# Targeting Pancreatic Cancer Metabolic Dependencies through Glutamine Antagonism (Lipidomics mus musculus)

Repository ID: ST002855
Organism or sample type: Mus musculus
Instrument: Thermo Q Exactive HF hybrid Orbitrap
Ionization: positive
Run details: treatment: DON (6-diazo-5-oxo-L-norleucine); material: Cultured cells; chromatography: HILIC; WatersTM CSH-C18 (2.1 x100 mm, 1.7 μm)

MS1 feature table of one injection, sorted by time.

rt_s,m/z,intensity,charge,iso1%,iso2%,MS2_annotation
10,433.2066,4.9e6,1,23,3,
10,419.3153,2.2e6,1,27,4,Bis(3;5;5-trimethylhexyl) phthalate; C26H42O4 [M+H]+
10,389.1801,9.0e5,1,17,-,
10,351.2503,4.8e5,1,23,-,
11,450.2330,2.1e7,1,22,4,
11,455.1877,3.6e6,1,24,4,
41,383.2036,3.5e5,1,21,-,
41,361.2216,2.6e5,1,20,1,
56,403.2325,1.4e6,1,21,3,
56,425.2144,7.0e5,1,24,-,
56,361.2218,2.6e5,1,21,2,
69,713.0673,3.8e5,-,-,-,
69,715.0642,2.9e5,-,-,-,
69,711.0703,2.8e5,-,-,-,
76,455.1883,1.3e6,1,18,4,
76,359.2400,3.7e5,1,15,-,
76,490.9630,3.0e5,-,-,-,
76,545.0181,2.8e5,-,-,-,
76,490.0622,2.6e5,-,-,-,
76,422.0747,2.3e5,-,-,-,
77,433.0044,9.6e6,1,11,2,
77,515.0075,8.6e6,1,14,3,
77,500.9918,5.4e6,1,12,3,
77,597.0106,4.4e6,1,15,3,
77,418.9887,4.1e6,1,10,2,
77,582.9948,3.5e6,1,15,-,
77,664.9982,2.7e6,1,15,-,
77,448.9784,2.5e6,1,11,8,
77,351.0012,2.3e6,1,10,-,
77,679.0137,2.3e6,1,16,-,
77,530.9814,2.1e6,1,12,6,
77,747.0011,1.7e6,1,19,-,
77,516.9657,1.5e6,1,13,6,
77,486.9761,1.4e6,1,11,-,
77,568.9792,1.4e6,1,12,-,
77,650.9827,1.3e6,1,13,-,
77,761.0166,1.3e6,1,20,-,
77,434.9625,1.2e6,1,8,-,
77,829.0041,1.2e6,-,-,-,
77,366.9751,1.1e6,1,13,7,
77,598.9689,1.0e6,1,15,-,
77,732.9855,1.0e6,1,19,-,
77,612.9846,1.0e6,-,-,-,
77,814.9885,9.6e5,1,19,-,
77,680.9720,8.5e5,1,19,-,
77,843.0196,7.2e5,-,-,-,
77,694.9876,6.3e5,-,-,-,
77,404.9730,6.3e5,1,11,-,
77,911.0072,5.9e5,1,17,-,
77,762.9751,5.5e5,-,-,-,
77,896.9916,5.5e5,-,-,-,
77,748.9593,4.8e5,1,16,-,
77,666.9564,4.6e5,1,17,-,
77,502.9500,4.4e5,-,-,-,
77,844.9779,4.3e5,-,-,-,
77,800.9727,4.3e5,1,19,-,
77,830.9624,4.1e5,1,18,-,
77,584.9531,4.1e5,1,13,-,
77,978.9943,3.9e5,-,-,-,
77,504.0777,3.5e5,-,-,-,
77,776.9905,3.5e5,-,-,-,
77,586.0809,3.4e5,-,-,-,
77,882.9759,3.2e5,1,24,-,
77,718.9699,3.2e5,-,-,-,
77,572.0653,3.1e5,-,-,-,
77,383.2037,3.1e5,1,23,-,
77,532.9396,3.0e5,1,11,-,
77,993.0100,3.0e5,-,-,-,
77,912.9652,2.9e5,-,-,-,
77,636.9671,2.8e5,-,-,-,
77,464.9523,2.8e5,-,-,-,
77,554.9636,2.7e5,-,-,-,
77,964.9789,2.7e5,-,-,-,
77,816.9466,2.6e5,-,-,-,
77,546.9553,2.6e5,-,-,-,
77,352.9594,2.4e5,-,-,-,
77,420.9469,2.3e5,-,-,-,
77,375.2140,2.3e5,1,17,-,
79,471.1625,4.1e5,1,20,-,
92,477.3798,6.0e5,1,28,4,
92,376.2593,4.7e5,1,22,3,
92,463.3640,4.6e5,1,28,4,
92,393.2859,2.4e5,1,24,-,
99,376.3571,7.5e5,1,28,3,
103,357.1467,4.2e5,1,19,4,
113,371.1624,5.0e5,1,20,5,
114,420.3316,5.4e5,1,23,3,
120,355.2166,2.4e5,1,25,4,
122,643.5695,5.8e5,1,43,26,
122,667.6138,4.6e5,1,43,10,
122,653.5982,3.3e5,1,45,12,
122,670.5882,3.3e5,1,43,11,
126,385.1780,3.6e5,1,22,4,
129,351.1558,2.5e5,1,21,10,
154,371.2479,1.0e6,1,28,4,
157,723.6762,1.6e6,1,53,13,
157,709.6606,1.3e6,1,50,13,
157,699.6321,1.2e6,1,50,28,
157,726.6505,5.8e5,1,51,13,
164,496.3397,5.7e5,1,28,4,
169,504.3372,8.4e5,1,37,7,
170,529.3993,1.2e6,1,29,5,
172,522.3555,4.9e5,1,28,5,
189,360.3622,1.2e6,1,27,4,
189,482.3604,9.0e5,1,24,4,
189,401.2660,4.2e5,1,24,3,
193,387.2792,2.8e5,1,26,5,
194,420.3318,9.4e5,1,23,3,
197,440.3155,1.1e6,1,28,4,
197,508.3763,6.9e5,1,30,5,
202,385.2922,2.6e5,1,25,-,
206,466.3288,2.7e5,1,23,-,
210,360.3619,2.7e8,1,27,4,C25H46N [M]+
212,520.3683,4.3e5,1,35,-,
213,403.2324,2.5e5,-,-,-,
219,524.3709,8.1e5,1,29,5,
224,537.8789,4.5e5,1,17,-,
224,350.3053,3.9e5,1,36,4,
228,403.2817,4.1e5,1,24,3,
229,369.3473,8.0e5,1,22,2,
229,382.3101,3.1e5,1,25,4,
231,537.8787,1.3e6,1,17,3,
231,555.8893,6.2e5,1,16,-,
231,597.9364,5.9e5,1,21,-,
231,578.9052,3.7e5,1,20,-,
231,535.8834,2.3e5,-,-,-,
238,379.2816,6.4e5,1,21,2,
240,455.1882,4.4e5,1,21,-,
246,510.3917,2.7e5,1,30,5,
262,413.3234,2.8e6,1,25,3,
262,391.3414,9.9e5,1,25,3,
266,902.3946,3.8e5,1,52,16,
266,885.3677,2.9e5,1,56,17,
268,439.3393,1.2e6,1,27,4,
268,388.3935,1.2e6,1,29,4,
268,417.3573,3.7e5,1,28,3,
270,352.3209,7.1e5,1,25,3,
270,391.2840,3.0e5,1,29,3,
278,350.3030,9.7e5,1,33,3,
286,537.8787,4.0e5,1,19,3,
289,655.5848,4.8e5,1,43,9,
293,362.3413,1.2e6,1,27,3,
296,365.3022,8.7e6,1,24,3,
296,707.6158,2.9e5,1,50,12,
299,397.3785,6.5e5,1,22,4,
299,425.3734,3.3e5,1,24,4,
299,483.4266,3.1e5,1,28,-,
304,362.3415,3.0e5,1,28,4,
318,478.3889,2.6e5,1,36,5,
320,391.2840,3.3e6,1,27,4,
320,413.2660,1.1e6,1,24,4,
320,449.3373,5.4e5,1,31,4,
326,388.3415,4.8e6,1,23,4,
326,758.6498,9.1e5,1,38,-,
326,472.4355,7.6e5,1,31,-,
326,401.3407,5.1e5,1,29,-,
326,793.6308,3.1e5,1,42,-,
326,371.4435,2.5e5,-,-,-,
328,371.3150,9.7e7,1,25,3,
328,393.2968,2.4e7,1,23,3,
328,763.6052,9.4e6,1,53,13,
328,429.3681,2.2e6,1,24,4,
328,458.4198,2.1e6,1,27,4,C27H56NO4+
328,416.3727,1.3e6,1,27,-,
328,409.2708,1.0e6,1,30,5,
328,430.3885,8.8e5,1,28,-,
328,458.4714,7.3e5,1,45,-,
328,444.4041,5.3e5,1,25,-,
328,537.8786,3.6e5,1,17,-,
328,470.4199,2.6e5,1,34,-,
332,353.3023,2.6e5,1,27,-,
344,354.3363,1.6e6,1,24,3,
345,441.3548,1.2e6,1,27,3,
345,360.3233,4.9e5,1,27,3,
345,396.3945,4.7e5,1,25,4,
345,419.3728,4.2e5,1,23,3,
345,409.3786,3.4e5,1,25,4,
357,449.2655,6.8e5,1,26,8,
360,364.3570,1.3e6,1,26,3,
371,425.3776,7.1e5,1,32,5,
371,460.4147,6.0e5,1,34,5,
371,501.4413,5.4e5,1,34,7,
384,367.3179,2.6e6,1,22,2,
385,537.8788,2.7e5,1,18,4,
396,360.3234,3.0e5,1,25,-,
414,676.4915,2.3e5,1,38,9,
431,437.4100,4.2e5,1,29,5,
463,366.3727,3.6e6,1,26,3,
463,424.4257,3.9e5,1,27,4,
463,388.3545,2.3e5,1,24,3,
472,702.5070,2.4e5,1,45,11,
477,477.2965,4.3e5,1,29,8,
516,675.5437,5.7e5,1,40,10,
517,902.5752,3.2e5,1,51,15,
525,678.5069,2.3e6,1,42,9,PC 28:0; C36H72NO8P [M+H]+
525,700.4886,2.5e5,1,43,9,
537,701.5595,1.2e6,1,42,10,
537,723.5411,2.7e5,1,43,12,
544,704.5223,3.9e6,1,44,10,PC 30:1; C38H74NO8P [M+H]+
544,726.5039,4.5e5,1,43,8,
544,537.8785,3.7e5,1,21,-,
554,754.5379,2.8e5,1,51,12,
564,730.5378,2.7e6,1,44,12,PC 32:2; C40H76NO8P [M+H]+
564,752.5195,3.2e5,1,44,7,
574,780.5535,4.2e5,1,49,13,
594,689.5590,3.1e5,1,41,10,
600,756.5535,4.3e5,1,46,11,
601,537.8785,7.6e5,1,17,-,
601,555.8892,3.8e5,1,17,-,
601,597.9362,3.5e5,1,21,-,
603,692.5226,3.1e5,1,44,9,
605,704.5224,4.6e5,1,45,10,
606,537.8785,5.5e5,1,18,-,
618,664.5277,4.2e5,1,39,10,
626,718.5381,6.0e5,1,48,11,
641,690.5433,3.7e5,1,43,10,
646,744.5536,3.7e5,1,46,11,
654,537.8785,2.2e5,1,18,-,
657,904.5901,8.8e5,1,52,16,
657,909.5455,4.3e5,1,54,17,
657,627.5345,3.9e5,1,43,11,
658,880.5903,5.4e5,1,54,16,
658,603.5343,3.4e5,1,40,10,
658,885.5456,3.1e5,1,55,-,
661,756.5531,3.1e5,1,46,13,
662,762.5272,3.6e5,1,46,10,
668,788.5428,2.7e5,1,46,14,
679,806.5687,2.7e5,1,48,15,
679,782.5688,2.5e5,1,48,13,
681,756.5529,2.3e5,1,52,14,
684,703.5742,9.0e6,1,44,11,
684,725.5558,2.7e6,1,42,9,
685,491.2591,3.2e5,1,22,-,
692,537.8784,7.5e5,1,17,3,
692,597.9361,2.9e5,1,19,5,
692,555.8890,2.6e5,1,15,-,
693,728.5195,9.3e5,1,44,10,
694,706.5378,3.2e6,1,43,10,PC 30:0; C38H76NO8P [M+H]+
697,832.5844,2.8e5,1,56,15,
706,738.6463,4.7e5,1,43,10,
711,690.5427,4.7e5,1,40,9,
715,766.5733,4.7e5,1,44,12,
718,732.5532,1.2e7,1,46,11,
718,754.5345,1.7e6,1,46,11,
718,839.5122,3.0e5,1,45,12,
723,537.8783,5.1e5,1,16,-,
723,597.9358,2.4e5,1,21,-,
723,555.8888,2.3e5,-,-,-,
724,716.5584,3.6e5,1,45,12,
728,792.5892,3.4e5,1,52,16,
730,782.5688,1.2e6,1,50,13,
738,704.5585,2.3e5,1,46,10,
738,766.5943,2.3e5,1,57,11,
739,758.5688,9.4e6,1,47,12,PC 34:2; C42H80NO8P [M+H]+
739,780.5502,1.3e6,1,48,10,
739,865.5279,2.5e5,1,44,15,
750,808.5842,1.1e6,1,49,14,
751,732.5534,3.0e6,1,45,12,
751,754.5352,3.6e5,1,45,12,
756,727.5720,5.8e5,1,43,11,
758,705.5901,2.2e6,1,44,10,SM 34:0;O2; C39H81N2O6P [M+H]+
763,722.5537,3.4e5,1,48,12,
777,716.5587,3.0e5,1,44,11,
778,740.5224,2.7e5,1,47,12,
780,784.5845,1.5e6,1,48,13,
781,690.5429,6.1e5,1,41,8,
785,716.5219,7.5e5,1,43,10,
786,792.5892,1.3e6,1,49,14,
786,906.6056,8.4e5,1,56,17,
786,911.5608,5.3e5,1,55,15,
786,629.5499,4.4e5,1,48,10,
786,889.5791,2.5e5,1,55,16,
786,933.5428,2.4e5,1,58,15,
787,720.5531,4.0e5,1,45,11,
789,732.5531,3.0e5,1,44,11,
791,766.5373,9.1e5,1,48,-,
791,788.5193,2.7e5,1,41,10,
791,742.5739,2.7e5,1,46,11,
791,808.5847,2.3e5,1,47,-,
795,818.6047,1.2e6,1,58,15,
796,716.5582,1.6e6,1,47,10,PC O-32:2; C40H78NO7P [M+H]+
796,738.5404,2.7e5,1,37,9,
798,753.6122,7.3e6,1,45,12,
798,775.5939,1.2e6,1,43,11,
798,752.6060,4.4e5,-,-,-,
798,860.5715,2.5e5,1,47,14,
799,692.5581,4.6e6,1,45,10,PC O-30:0; C38H78NO7P [M+H]+
799,784.5836,1.5e6,1,48,11,
799,766.5731,1.4e6,1,48,20,
799,748.5269,1.3e6,1,49,13,
799,714.5399,6.8e5,1,40,-,
799,770.5081,3.6e5,1,47,8,
799,806.5653,2.6e5,1,43,-,
799,788.5550,2.3e5,1,67,19,
800,746.5686,2.4e6,1,45,11,
800,768.5500,3.4e5,1,48,12,
803,882.6051,1.0e6,1,50,15,
803,605.5493,7.9e5,1,40,11,
803,887.5602,6.7e5,1,50,13,
803,792.5887,6.7e5,1,52,-,
803,865.5786,4.0e5,1,43,15,
803,909.5422,3.0e5,1,48,15,
804,742.5744,2.9e5,-,-,-,
807,774.5421,4.1e5,1,48,-,
808,810.5993,8.8e5,1,51,14,
809,772.5839,2.1e6,1,45,11,C43H83NO8P+
809,740.5555,1.7e6,1,47,-,C40H80NNaO7P+
809,716.5584,9.6e5,1,44,-,
809,794.5657,2.8e5,1,53,-,
811,718.5737,1.5e7,1,45,11,PC O-32:1; C40H80NO7P [M+H]+
811,790.5577,4.7e6,1,47,12,
811,812.5399,1.0e6,1,47,13,
811,776.6264,7.8e5,1,46,10,
811,834.5218,3.9e5,1,51,11,
812,826.6420,3.2e5,1,50,-,
814,768.5892,6.6e6,1,52,14,PC O-36:4; C44H82NO7P [M+H]+
814,750.5421,1.9e6,1,51,13,
814,772.5239,4.1e5,1,48,-,
815,744.5893,5.2e6,1,46,-,
815,766.5712,7.8e5,1,44,-,
815,742.5749,3.8e5,1,51,-,
817,794.6046,7.5e6,1,54,15,PC O-38:5; C46H84NO7P [M+H]+
817,776.5577,1.4e6,1,50,13,
817,816.5869,1.2e6,1,50,14,
817,798.5391,3.6e5,1,62,15,
817,852.6574,2.4e5,1,58,-,
819,820.6200,1.6e6,1,54,16,PC O-40:6; C48H86NO7P [M+H]+
819,674.5111,6.9e5,1,44,-,
819,842.6022,2.5e5,1,54,-,
821,724.5264,4.5e6,1,46,11,
821,746.5082,9.8e5,1,49,11,
821,768.4903,2.8e5,1,49,-,
822,784.5838,8.7e5,1,48,13,
822,834.5994,7.2e5,1,49,-,
824,750.5418,1.8e6,1,46,10,C43H76NO7P [M+H]+
824,772.5239,4.3e5,1,50,11,
824,706.5741,3.7e5,1,41,8,
825,746.5955,5.9e5,1,19,-,
825,700.5269,2.5e5,-,-,-,
826,731.6055,7.5e5,1,46,11,
826,836.6141,2.6e5,-,-,-,
826,704.5582,2.4e5,1,43,-,
827,734.5686,4.1e6,1,45,11,
827,810.5993,8.2e5,-,-,-,
827,756.5503,7.3e5,1,43,-,
827,792.5875,2.3e5,-,-,-,
829,676.5269,1.3e6,1,41,-,
829,768.5888,4.8e5,1,47,-,
829,698.5089,2.6e5,1,44,-,
830,726.5423,4.9e6,1,45,12,
830,748.5243,9.0e5,-,-,-,
830,443.4451,2.6e5,-,-,-,
831,702.5422,8.6e5,1,44,9,
831,774.5391,6.1e5,1,53,-,
831,556.4924,5.4e5,1,43,-,
831,730.5732,4.7e5,1,41,-,
831,867.5430,4.1e5,1,48,-,
831,561.4479,2.4e5,-,-,-,
833,760.5839,5.9e7,1,48,13,
833,782.5654,6.5e6,1,49,12,
833,818.6363,5.0e6,1,46,12,
833,752.5582,4.2e6,1,43,11,
833,1520.1591,1.2e6,-,-,-,
833,706.5735,1.1e6,1,54,-,
833,718.5733,1.0e6,1,43,13,
833,391.2833,7.3e5,1,25,-,
833,794.6041,5.8e5,1,52,-,
833,783.0673,3.7e5,-,-,-,
833,798.5398,3.5e5,1,58,-,
833,1513.1369,2.8e5,-,-,-,
835,778.5734,8.0e5,1,44,16,
835,1546.1752,4.3e5,1,90,-,
835,795.5730,2.8e5,2,82,-,
837,810.6000,3.4e6,1,50,-,
837,844.6521,2.8e6,1,50,16,
837,610.1833,2.7e6,1,49,34,
837,832.5808,4.3e5,1,50,-,
838,786.5996,4.3e7,1,50,14,
838,808.5809,6.3e6,1,48,-,
838,770.6049,2.6e6,1,48,14,
838,836.6146,1.2e6,1,58,17,
838,893.5588,5.3e5,1,45,13,
838,371.3147,4.8e5,-,-,-,
838,809.0829,4.2e5,-,-,-,
838,824.5548,3.7e5,1,48,-,
838,361.2215,3.2e5,-,-,-,
838,582.5082,3.1e5,1,42,-,
838,1201.8788,3.1e5,-,-,-,
838,792.5857,2.9e5,1,43,-,
838,797.5902,2.3e5,2,103,-,
840,732.5892,3.0e6,1,46,10,PC O-33:1; C41H82NO7P [M+H]+
840,794.6249,1.3e6,1,49,-,
840,816.6071,3.7e5,-,-,-,
840,750.5415,2.9e5,1,58,-,
840,768.5525,2.3e5,-,-,-,
841,538.5185,2.4e6,1,41,-,Cer 34:1;O2; C34H67NO3 [M+H]+
841,520.5080,2.0e6,1,38,-,
841,560.5003,2.0e6,1,34,-,
841,596.5716,1.7e6,1,39,-,
841,796.6192,1.4e6,1,50,13,
